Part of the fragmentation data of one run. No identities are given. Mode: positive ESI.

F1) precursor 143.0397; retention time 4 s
• 60.9869  3%
• 78.9973  6%
• 84.9599  51%
• 97.0077  24%
• 102.0132  8%
• 102.9703  8%
• 120.0238  100%
• 120.9806  3%

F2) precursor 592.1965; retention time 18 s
• 134.0326  40%
• 250.0800  33%
• 365.1061  100%
• 366.1083  7%

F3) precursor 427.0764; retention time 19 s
• 98.9757  8%
• 158.9966  9%
• 170.9966  19%
• 185.0120  5%
• 189.0083  14%
• 201.0075  7%
• 219.0175  12%
• 237.0281  4%
• 261.0284  77%
• 279.0389  100%
• 280.0424  5%
• 307.0331  4%
• 321.0499  29%
• 427.0745  10%

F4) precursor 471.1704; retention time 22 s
• 55.0766  2%
• 113.9287  3%
• 128.0714  3%
• 134.0326  100%
• 200.8629  4%
• 225.1258  4%
• 244.0791  35%
• 250.0801  88%
• 396.3535  3%

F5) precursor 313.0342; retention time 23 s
• 84.9598  50%
• 94.9866  3%
• 128.9863  4%
• 143.0016  8%
• 168.9923  9%
• 187.0029  100%
• 196.9879  18%
• 205.0136  40%
• 214.9977  67%
• 233.0086  9%
• 241.0120  4%
• 255.0288  8%
• 284.1465  4%

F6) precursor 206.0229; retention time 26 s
• 85.0283  5%
• 116.0526  7%
• 173.0225  11%
• 175.0021  5%
• 183.0064  100%
• 184.9865  36%
• 187.0025  18%

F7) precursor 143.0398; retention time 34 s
• 60.9870  4%
• 78.9973  6%
• 84.9599  42%
• 97.0078  26%
• 102.0131  8%
• 102.9704  6%
• 120.0238  100%

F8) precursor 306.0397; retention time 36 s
• 56.9655  9%
• 83.9759  83%
• 101.9864  10%
• 119.9967  5%
• 176.0018  8%
• 183.2121  5%
• 188.9898  6%
• 194.0128  33%
• 265.0132  6%
• 283.0235  90%
• 301.0350  100%
• 302.0349  4%

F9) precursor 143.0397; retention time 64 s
• 60.9870  2%
• 78.9972  5%
• 84.9599  43%
• 97.0077  25%
• 102.0131  7%
• 102.9704  7%
• 120.0237  100%

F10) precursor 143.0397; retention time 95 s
• 60.9582  2%
• 60.9869  3%
• 78.9973  6%
• 84.9599  41%
• 97.0077  23%
• 102.0131  7%
• 102.9704  7%
• 120.0237  100%

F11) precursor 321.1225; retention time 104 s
• 119.0019  5%
• 120.1539  4%
• 163.0281  26%
• 181.0387  4%
• 189.0435  21%
• 207.0538  27%
• 225.0671  4%
• 233.0701  41%
• 251.0803  17%
• 253.9073  4%
• 262.9594  4%
• 271.3011  3%
• 277.0956  41%
• 321.1251  100%

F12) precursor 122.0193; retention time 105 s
• 60.9870  2%
• 78.9971  5%
• 79.0181  1%
• 80.9927  1%
• 84.9599  12%
• 97.0077  25%
• 99.0034  6%
• 100.0244  4%
• 102.9702  3%
• 104.0087  3%
• 116.9661  1%
• 118.0356  1%
• 120.0235  1%
• 122.0194  100%

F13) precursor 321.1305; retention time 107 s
• 56.9654  1%
• 58.9555  1%
• 100.9912  1%
• 119.0018  2%
• 145.0175  2%
• 163.0279  16%
• 189.0437  9%
• 207.0546  24%
• 233.0698  29%
• 251.0806  12%
• 259.0882  2%
• 277.0962  27%
• 321.1277  100%

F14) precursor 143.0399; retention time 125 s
• 60.9582  2%
• 60.9870  3%
• 78.9973  7%
• 84.9599  26%
• 97.0078  25%
• 102.0132  7%
• 102.9704  4%
• 120.0238  100%

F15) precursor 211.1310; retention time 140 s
• 86.1109  4%
• 88.9527  7%
• 128.9506  33%
• 146.9617  20%
• 147.9437  5%
• 161.0187  4%
• 211.1307  100%

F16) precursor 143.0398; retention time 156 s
• 60.9582  4%
• 60.9869  3%
• 78.9973  6%
• 79.0181  4%
• 84.9599  20%
• 88.0232  2%
• 97.0078  25%
• 102.0131  7%
• 102.9705  4%
• 120.0237  100%
• 143.0396  3%

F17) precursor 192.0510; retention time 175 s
• 150.0451  7%
• 151.0243  24%
• 151.0419  7%
• 152.0239  4%
• 167.0558  5%
• 168.0559  23%
• 169.0348  100%
• 169.0523  27%
• 170.0349  12%
• 171.0311  9%

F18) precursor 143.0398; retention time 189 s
• 60.9582  5%
• 60.9869  3%
• 78.9973  6%
• 79.0181  6%
• 84.9599  19%
• 88.0233  3%
• 97.0077  25%
• 102.0131  8%
• 102.9703  3%
• 120.0238  100%
• 143.0398  3%

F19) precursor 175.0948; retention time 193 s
• 115.0542  3%
• 117.0699  4%
• 118.0653  2%
• 130.0651  5%
• 131.0732  15%
• 132.0760  2%
• 142.0652  5%
• 143.0731  28%
• 144.0808  8%
• 146.0964  2%
• 147.0804  4%
• 159.0680  100%
• 160.0714  22%
• 175.0949  90%

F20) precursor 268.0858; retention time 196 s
• 139.0545  4%
• 155.8277  4%
• 171.0338  5%
• 189.0446  4%
• 227.0599  51%
• 245.0699  100%
• 263.0815  40%

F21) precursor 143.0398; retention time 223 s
• 60.9581  8%
• 60.9869  3%
• 78.9973  6%
• 79.0181  11%
• 84.9599  18%
• 88.0233  4%
• 97.0077  26%
• 102.0131  7%
• 102.9704  3%
• 120.0237  100%
• 143.0397  2%

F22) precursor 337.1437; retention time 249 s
• 76.1025  4%
• 96.9560  5%
• 197.2302  5%
• 255.0905  28%
• 273.1014  100%
• 291.1115  96%
• 292.1161  6%
• 332.8835  5%

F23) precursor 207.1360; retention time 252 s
• 84.9599  100%
• 102.9704  14%
• 120.9811  3%
• 125.9864  15%
• 143.9970  22%
• 162.0077  2%
• 207.1368  2%

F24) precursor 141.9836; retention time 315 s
• 56.9654  9%
• 59.9307  7%
• 60.9582  12%
• 70.0130  14%
• 72.9376  6%
• 75.1001  4%
• 78.9975  3%
• 79.0182  100%
• 88.0234  43%
• 97.0079  12%
• 102.0133  5%
• 113.9640  5%
• 118.9677  33%
• 120.0239  59%

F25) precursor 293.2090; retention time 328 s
• 65.9194  4%
• 68.9448  4%
• 293.2084  100%

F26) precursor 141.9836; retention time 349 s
• 56.9654  8%
• 59.9307  4%
• 60.9582  7%
• 70.0130  21%
• 72.9376  3%
• 79.0182  100%
• 88.0234  43%
• 97.0079  5%
• 118.9676  20%
• 120.0238  16%

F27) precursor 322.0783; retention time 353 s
• 266.9998  4%
• 281.0509  10%
• 283.0304  17%
• 299.0619  100%
• 300.0625  14%

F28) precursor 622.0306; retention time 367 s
• 77.0601  6%
• 99.9952  7%
• 125.9921  14%
• 212.9175  8%
• 245.9379  9%
• 267.9418  9%
• 269.9372  9%
• 331.9548  10%
• 540.0088  15%
• 609.8688  7%
• 622.0305  100%

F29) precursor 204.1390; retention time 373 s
• 56.9653  2%
• 72.9379  7%
• 113.9639  100%
• 121.9579  4%
• 131.9745  42%
• 139.9830  3%
• 154.9908  8%
• 189.1151  3%
• 204.1386  83%

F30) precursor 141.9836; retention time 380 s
• 56.9654  16%
• 58.9611  5%
• 59.9307  10%
• 60.0450  5%
• 60.9582  24%
• 70.0130  28%
• 72.9374  5%
• 74.0967  4%
• 75.0999  9%
• 79.0182  100%
• 88.0234  56%
• 97.0079  10%
• 118.9675  69%
• 120.0238  64%

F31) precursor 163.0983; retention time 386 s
• 72.9376  8%
• 82.0140  16%
• 90.9477  5%
• 100.0245  93%
• 105.0337  18%
• 113.9638  72%
• 118.0353  34%
• 118.8468  4%
• 121.9576  9%
• 131.9746  28%
• 139.9825  9%
• 140.0299  22%
• 140.9725  7%
• 163.0980  100%

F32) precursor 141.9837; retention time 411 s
• 56.9654  8%
• 59.9308  4%
• 60.9582  6%
• 70.0130  16%
• 72.9375  3%
• 75.1001  3%
• 79.0182  100%
• 88.0234  38%
• 118.9676  23%
• 120.0236  8%

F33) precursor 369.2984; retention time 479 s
• 201.1923  7%
• 211.1652  8%
• 317.6895  7%
• 324.3253  8%
• 369.2980  100%

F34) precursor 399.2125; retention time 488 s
• 57.0704  60%
• 64.9912  4%
• 252.1710  6%
• 292.7776  6%
• 311.2949  12%
• 383.9867  5%
• 399.2121  100%

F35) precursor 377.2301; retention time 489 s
• 57.0704  100%
• 78.9556  3%
• 100.0759  14%
• 156.1386  70%

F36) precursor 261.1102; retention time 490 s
• 52.9365  26%
• 58.9833  25%
• 261.1079  100%

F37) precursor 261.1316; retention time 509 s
• 112.9421  5%
• 212.9187  4%
• 219.1244  5%
• 222.0710  4%
• 228.0358  5%
• 261.1318  100%

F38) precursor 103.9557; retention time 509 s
• 58.0657  26%
• 60.0814  2%
• 61.0403  10%
• 62.9296  100%

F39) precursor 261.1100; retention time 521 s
• 50.8435  12%
• 64.9775  14%
• 66.6309  14%
• 79.1809  14%
• 82.4442  16%
• 122.2480  17%
• 176.3620  20%
• 196.3870  19%
• 196.6639  16%
• 261.1084  100%

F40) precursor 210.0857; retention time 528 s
• 88.9684  5%
• 108.0420  4%
• 117.9597  15%
• 119.9574  6%
• 128.9510  100%
• 146.9617  67%
• 150.0659  4%
• 151.0113  5%
• 151.0484  14%
• 152.0073  6%
• 168.0767  5%
• 169.9778  7%
• 210.0873  3%

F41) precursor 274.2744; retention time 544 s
• 88.0757  11%
• 247.9106  7%
• 274.2741  100%

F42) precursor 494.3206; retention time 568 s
• 57.0705  41%
• 131.9155  5%
• 253.0430  69%
• 309.1044  64%
• 310.1107  5%
• 365.1683  100%
• 366.1744  7%
• 421.2292  47%

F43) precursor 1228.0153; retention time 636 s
• 139.9877  7%
• 244.1015  7%
• 281.2955  25%
• 282.2794  93%
• 299.3044  14%
• 309.3250  40%
• 310.3104  100%
• 327.3368  16%
• 347.6546  7%
• 382.1143  8%
• 565.5643  32%
• 577.8787  7%
• 713.4374  9%
• 787.3741  8%

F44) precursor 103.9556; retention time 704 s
• 58.0658  2%
• 60.0448  3%
• 61.0402  6%
• 62.9295  100%
• 75.9950  4%

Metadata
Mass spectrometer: Q Exactive
Method: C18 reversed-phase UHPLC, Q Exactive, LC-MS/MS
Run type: standard
Material: Sigma chemical standard mixture
Dataset: ONR - Primary - Standards
Repository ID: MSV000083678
